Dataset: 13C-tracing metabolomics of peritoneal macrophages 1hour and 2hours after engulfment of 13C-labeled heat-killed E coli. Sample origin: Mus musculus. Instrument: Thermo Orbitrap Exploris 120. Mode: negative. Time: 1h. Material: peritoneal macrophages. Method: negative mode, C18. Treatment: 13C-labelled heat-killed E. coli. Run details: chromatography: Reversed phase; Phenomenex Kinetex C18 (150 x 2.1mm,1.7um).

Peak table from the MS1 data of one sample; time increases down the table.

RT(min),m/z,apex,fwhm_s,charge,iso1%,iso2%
0.51,302.005,2.0e5,1,-,-,-
0.51,71.011,1.9e5,2,-,-,-
0.51,115.040,1.9e5,16,-,-,-
0.51,314.069,1.5e5,3,-,-,-
0.51,173.497,1.3e5,3,-,-,-
0.51,418.963,1.2e5,2,-,-,-
0.51,115.076,9.8e4,5,-,-,-
0.51,676.043,8.5e4,2,-,-,-
0.51,338.017,7.9e4,1,-,-,-
0.52,201.088,6.3e5,2,-,-,-
0.52,284.033,6.2e5,2,-,-,-
0.52,261.073,6.1e5,2,-,-,-
0.52,605.157,4.0e5,2,1,47,-
0.52,157.098,3.6e5,2,-,-,-
0.52,931.185,3.5e5,1,1,49,53
0.52,264.952,2.9e5,2,-,-,-
0.52,143.083,2.9e5,2,-,-,-
0.52,187.072,2.5e5,2,-,-,-
0.52,123.545,1.6e5,2,-,-,-
0.52,327.015,1.4e5,2,-,-,-
0.52,85.004,8.4e4,2,-,-,-
0.52,145.540,5.6e5,2,-,-,-
0.52,353.995,3.3e5,2,-,-,-
0.52,644.091,2.1e5,3,-,-,-
0.52,269.009,1.7e5,2,-,-,-
0.52,459.066,1.4e5,2,-,-,-
0.52,166.994,1.4e5,3,-,-,-
0.52,203.104,1.3e5,2,-,-,-
0.52,682.036,1.2e5,2,-,-,-
0.52,272.065,1.2e5,2,-,-,-
0.52,88.040,1.1e5,3,-,-,-
0.52,393.006,1.0e5,1,-,-,-
0.52,88.040,9.8e4,1,-,-,-
0.52,74.025,9.6e4,6,-,-,-
0.52,117.056,6.5e4,2,-,-,-
0.53,405.028,6.0e5,2,-,-,-
0.53,477.076,5.6e5,2,-,-,-
0.53,643.104,5.5e5,2,1,21,-
0.53,951.158,5.4e5,2,1,50,-
0.53,165.010,4.0e5,2,2,28,-
